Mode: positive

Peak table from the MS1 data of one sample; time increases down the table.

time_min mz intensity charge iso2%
1.87 298.568 2.6e1 - -
1.87 242.155 6.1e0 - -
1.88 217.954 2.9e1 - -
1.88 535.197 6.1e0 - -
1.88 617.894 3.0e0 - -
1.89 269.168 3.4e1 - -
1.89 152.059 2.1e1 - -
1.89 199.945 9.1e0 - -
1.90 241.160 3.0e1 - -
1.90 322.098 1.7e1 - -
1.90 540.121 6.1e0 - -
1.91 229.162 2.6e1 - -
1.91 128.031 3.0e0 - -
1.92 128.954 2.3e1 - -
1.92 145.930 8.3e0 - -
1.93 169.019 2.8e1 - -
1.94 111.025 9.1e0 - -
1.94 149.025 4.1e0 - -
1.95 139.963 5.1e0 - -
1.95 112.970 4.1e0 - -
1.97 134.109 7.1e0 - -
1.98 398.231 2.0e0 - -
2.00 128.956 2.9e1 - -
2.00 186.966 1.7e1 - -
2.00 101.040 3.0e0 - -
2.00 186.955 1.6e1 - -
2.02 143.963 9.1e0 - -
2.03 116.075 1.5e1 - -
2.04 258.152 2.2e1 - -
2.04 156.976 8.9e0 - -
2.04 782.317 3.0e0 - -
2.07 159.969 5.6e0 - -
2.08 141.965 3.8e1 - -
2.09 145.964 4.1e0 - -
2.10 111.025 9.4e0 - -
2.10 115.970 8.1e0 - -
2.10 102.094 6.1e0 - -
2.10 106.051 2.0e0 - -
2.11 150.052 3.0e0 - -
2.11 128.956 3.6e1 - -
